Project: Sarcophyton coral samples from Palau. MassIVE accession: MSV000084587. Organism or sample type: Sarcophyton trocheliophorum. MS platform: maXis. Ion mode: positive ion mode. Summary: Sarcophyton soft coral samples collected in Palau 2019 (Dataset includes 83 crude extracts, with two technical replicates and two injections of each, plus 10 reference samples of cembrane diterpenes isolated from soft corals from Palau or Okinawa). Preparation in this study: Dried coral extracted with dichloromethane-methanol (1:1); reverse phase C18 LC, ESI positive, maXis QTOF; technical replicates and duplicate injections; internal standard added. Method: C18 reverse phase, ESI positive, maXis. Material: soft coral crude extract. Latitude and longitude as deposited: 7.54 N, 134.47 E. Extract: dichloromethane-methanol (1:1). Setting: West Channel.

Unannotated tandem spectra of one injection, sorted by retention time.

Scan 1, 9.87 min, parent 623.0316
* 393.963 168
* 413.968 119
* 415.964 104
* 455.982 163
* 475.989 171
* 477.986 325
* 540.005 915
* 541.008 125
* 558.014 267
* 623.031 1000

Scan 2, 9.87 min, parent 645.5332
* 262.238 619
* 264.254 728
* 280.249 467
* 500.480 888
* 501.483 303
* 502.494 967
* 503.497 290
* 518.490 744
* 520.506 1000
* 521.508 307

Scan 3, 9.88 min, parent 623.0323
* 331.944 99
* 393.962 202
* 413.969 96
* 415.967 131
* 455.983 161
* 475.987 196
* 477.984 321
* 540.003 839
* 558.015 334
* 623.032 1000

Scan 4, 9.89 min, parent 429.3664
* 149.072 106
* 163.089 220
* 165.067 1000
* 166.071 106
* 177.070 259
* 191.087 166
* 205.104 260
* 219.122 149
* 427.295 116
* 429.369 122

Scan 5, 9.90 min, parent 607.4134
* 267.198 65
* 309.207 1000
* 310.211 264
* 321.170 102
* 337.166 618
* 338.175 480
* 339.178 141
* 604.468 87
* 605.452 535
* 607.420 271

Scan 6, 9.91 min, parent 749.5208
* 104.077 29
* 184.052 279
* 185.055 45
* 493.273 76
* 494.276 27
* 497.307 163
* 498.311 51
* 746.559 136
* 747.561 101
* 749.521 1000

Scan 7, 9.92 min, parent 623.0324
* 393.965 167
* 413.971 93
* 415.968 104
* 455.983 164
* 475.988 138
* 477.984 296
* 540.004 834
* 541.003 88
* 558.014 209
* 623.032 1000

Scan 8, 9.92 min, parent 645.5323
* 262.238 464
* 264.254 580
* 280.250 457
* 339.183 1000
* 500.479 748
* 502.495 835
* 503.497 388
* 518.490 616
* 520.505 865
* 521.510 315

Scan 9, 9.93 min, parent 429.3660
* 149.072 117
* 163.089 186
* 165.067 1000
* 177.069 314
* 191.085 167
* 219.120 168
* 233.137 135
* 367.180 95
* 427.299 233
* 429.370 166

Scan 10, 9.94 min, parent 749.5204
* 104.077 16
* 184.052 118
* 313.262 18
* 493.274 63
* 494.277 19
* 497.304 167
* 498.310 46
* 746.563 63
* 747.562 49
* 749.520 1000

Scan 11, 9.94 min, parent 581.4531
* 161.108 48
* 307.190 39
* 323.189 60
* 325.203 1000
* 326.206 285
* 327.214 115
* 578.425 107
* 578.582 48
* 579.437 226
* 581.451 655

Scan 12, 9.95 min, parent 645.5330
* 262.238 121
* 264.254 246
* 339.183 1000
* 340.185 188
* 500.479 244
* 502.494 263
* 518.491 234
* 520.506 314
* 521.510 123
* 643.437 129

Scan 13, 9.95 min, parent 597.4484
* 339.183 245
* 340.185 71
* 341.198 207
* 342.200 39
* 343.215 124
* 344.218 33
* 484.384 26
* 594.543 55
* 595.431 518
* 597.448 1000

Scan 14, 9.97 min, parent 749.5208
* 184.052 58
* 313.263 27
* 493.274 73
* 494.276 20
* 497.306 183
* 498.307 43
* 499.312 10
* 746.560 39
* 747.562 23
* 749.521 1000

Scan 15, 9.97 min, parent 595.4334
* 159.094 15
* 325.202 28
* 337.170 15
* 339.183 278
* 340.186 80
* 341.197 65
* 343.216 38
* 577.421 15
* 593.422 46
* 595.433 1000

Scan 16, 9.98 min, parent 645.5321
* 262.239 431
* 264.254 816
* 280.250 489
* 500.480 648
* 501.482 308
* 502.494 952
* 503.500 432
* 518.491 676
* 520.505 1000
* 521.508 439

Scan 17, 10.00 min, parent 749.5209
* 184.053 983
* 185.055 120
* 361.263 105
* 383.358 126
* 474.185 75
* 497.305 195
* 498.307 90
* 746.561 620
* 747.565 437
* 749.520 1000

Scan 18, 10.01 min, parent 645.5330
* 262.238 469
* 264.254 757
* 280.249 463
* 500.480 660
* 501.479 296
* 502.494 923
* 503.500 365
* 518.490 631
* 520.504 1000
* 521.510 388

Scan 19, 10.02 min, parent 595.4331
* 161.073 11
* 283.155 12
* 321.173 10
* 337.167 10
* 339.182 59
* 340.187 12
* 341.197 14
* 577.423 24
* 593.423 12
* 595.432 1000

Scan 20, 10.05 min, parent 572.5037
* 95.052 301
* 133.074 433
* 145.077 403
* 159.091 314
* 215.086 650
* 257.211 682
* 274.239 421
* 280.249 1000
* 299.185 298
* 554.494 465

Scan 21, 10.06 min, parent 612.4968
* 327.216 48
* 338.178 28
* 341.197 33
* 343.214 30
* 357.193 36
* 359.210 33
* 609.432 144
* 609.678 32
* 610.428 89
* 612.496 1000

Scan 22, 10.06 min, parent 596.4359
* 327.182 44
* 337.169 118
* 339.181 149
* 340.188 45
* 341.197 121
* 343.212 135
* 593.421 214
* 594.432 82
* 594.543 139
* 596.436 1000

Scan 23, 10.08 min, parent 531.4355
* 123.050 12
* 137.033 16
* 161.112 13
* 405.326 27
* 407.305 54
* 408.319 16
* 513.370 11
* 528.409 59
* 529.420 80
* 531.436 1000

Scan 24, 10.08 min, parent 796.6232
* 104.077 43
* 124.971 17
* 132.075 19
* 184.052 1000
* 185.055 58
* 737.544 16
* 793.643 17
* 794.562 16
* 794.667 14
* 796.617 122

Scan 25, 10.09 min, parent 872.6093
* 104.076 195
* 132.075 84
* 207.978 86
* 544.364 26
* 667.613 24
* 685.611 31
* 686.626 23
* 809.455 35
* 870.635 30
* 872.610 1000

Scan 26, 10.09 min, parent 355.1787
* 133.039 43
* 265.125 47
* 353.160 122
* 355.178 1000

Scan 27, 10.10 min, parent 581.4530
* 107.055 132
* 159.093 56
* 183.096 55
* 197.110 49
* 323.187 68
* 325.202 1000
* 326.208 276
* 327.217 180
* 579.436 201
* 581.453 913

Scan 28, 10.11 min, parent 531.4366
* 132.074 17
* 149.106 20
* 272.183 20
* 363.161 16
* 389.295 19
* 405.335 17
* 407.312 24
* 528.403 112
* 529.418 112
* 531.436 1000

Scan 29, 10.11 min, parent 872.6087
* 104.077 161
* 105.077 15
* 132.075 71
* 207.978 85
* 667.600 24
* 685.618 42
* 869.567 32
* 870.559 16
* 870.659 20
* 872.609 1000

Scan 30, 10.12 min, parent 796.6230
* 104.076 29
* 132.074 24
* 146.955 17
* 184.052 1000
* 185.055 61
* 793.507 26
* 793.593 23
* 793.646 19
* 793.685 20
* 794.579 29
